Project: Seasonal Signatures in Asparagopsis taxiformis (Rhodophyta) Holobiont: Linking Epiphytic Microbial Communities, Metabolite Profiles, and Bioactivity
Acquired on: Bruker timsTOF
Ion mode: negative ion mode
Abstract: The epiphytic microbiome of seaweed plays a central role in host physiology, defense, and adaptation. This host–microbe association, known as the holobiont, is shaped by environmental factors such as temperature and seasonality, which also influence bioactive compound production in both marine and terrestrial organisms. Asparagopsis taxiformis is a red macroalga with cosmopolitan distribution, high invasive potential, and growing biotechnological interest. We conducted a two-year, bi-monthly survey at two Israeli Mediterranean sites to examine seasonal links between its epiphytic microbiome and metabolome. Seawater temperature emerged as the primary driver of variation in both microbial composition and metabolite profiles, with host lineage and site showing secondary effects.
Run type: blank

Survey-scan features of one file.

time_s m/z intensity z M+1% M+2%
650 747.5445 1.3e3 - - -
652 410.2656 1.6e3 - - -
652 949.4306 1.4e3 - - -
652 134.8655 1.4e3 - - -
652 539.3909 1.3e3 - - -
652 704.8666 1.3e3 - - -
654 653.3576 1.4e3 - - -
654 130.9928 1.3e3 - - -
654 174.9544 1.3e3 - - -
655 125.8999 1.3e3 - - -
655 601.3566 1.3e3 - - -
655 789.6724 1.1e3 - - -
657 751.5405 1.3e3 - - -
659 239.0944 1.5e3 - - -
659 549.4228 1.4e3 - - -
659 811.5123 1.3e3 - - -
661 325.1852 1.4e3 - - -
661 755.5663 1.4e3 - - -
661 444.1424 1.3e3 - - -
662 774.6362 1.5e3 - - -
662 736.5295 1.5e3 - - -
662 476.2770 1.3e3 - - -
665 171.1395 1.4e3 - - -
666 159.9394 1.1e3 - - -
668 132.9236 1.6e3 - - -
668 320.9988 1.5e3 - - -
668 446.2428 1.4e3 - - -
671 142.9444 1.4e3 - - -
671 162.9832 1.2e3 - - -
672 359.2628 1.3e3 - - -
675 789.5298 1.6e3 - - -
675 236.1064 1.3e3 - - -
675 132.8681 1.2e3 - - -
679 284.2644 1.4e3 - - -
697 239.9119 1.6e3 - - -
701 358.8449 1.5e3 - - -
703 378.7956 1.4e3 - - -
708 197.9017 1.0e3 - - -
709 304.8575 1.5e3 - - -
713 119.9470 1.5e3 - - -
713 344.8500 1.2e3 - - -
714 448.7905 1.5e3 - - -
714 300.8106 1.3e3 - - -
716 342.8264 1.3e3 - - -
717 410.8228 1.5e3 - - -
718 498.8197 1.4e3 - - -
718 339.0038 1.4e3 - - -
718 220.9142 1.3e3 - - -
723 242.8739 1.6e3 - - -
729 160.8931 1.5e3 - - -
730 668.7331 1.3e3 - - -
731 556.7964 1.2e3 - - -
731 602.7616 1.1e3 - - -
732 930.6890 1.6e3 - - -
734 368.8845 1.5e3 - - -
734 534.8180 1.3e3 - - -
736 355.8738 1.6e3 - - -
741 255.2337 1.3e3 - - -
743 474.8485 1.5e3 - - -
744 220.9147 1.4e3 - - -
748 158.9438 1.3e3 - - -
750 304.9008 1.4e3 - - -
751 134.9732 1.5e3 - - -
756 142.9964 1.1e3 - - -
775 118.9518 1.4e3 - - -
794 201.0257 1.2e3 - - -
795 156.9213 1.1e3 - - -
803 142.9961 1.1e3 - - -
813 262.9076 1.4e3 - - -
813 364.8738 1.3e3 - - -
814 612.7969 1.5e3 - - -
814 546.8260 1.4e3 - - -
816 458.8279 1.3e3 - - -
819 184.9681 1.5e3 - - -
819 416.8997 1.3e3 - - -
827 343.0631 1.6e3 - - -
829 143.9157 1.3e3 - - -
831 246.9430 1.5e3 - - -
831 261.0261 1.5e3 - - -
831 157.1237 1.2e3 - - -
832 546.8256 1.3e3 - - -
841 216.8543 1.1e3 - - -
847 359.2624 1.4e3 - - -
853 248.8949 1.1e3 - - -
856 405.1562 1.2e3 - - -
862 430.2160 1.1e3 - - -
864 687.5782 1.2e3 - - -
866 240.0793 1.5e3 - - -
866 299.0444 1.3e3 - - -
867 719.3177 1.4e3 - - -
867 587.3390 1.4e3 - - -
869 449.2945 1.6e3 - - -
871 198.8956 1.3e3 - - -
871 158.9390 1.2e3 - - -
873 446.2418 1.5e3 - - -
873 487.2043 1.1e3 - - -
877 221.0671 1.5e3 - - -
880 276.8752 1.5e3 - - -
886 248.8957 1.4e3 - - -
893 368.8375 1.3e3 - - -
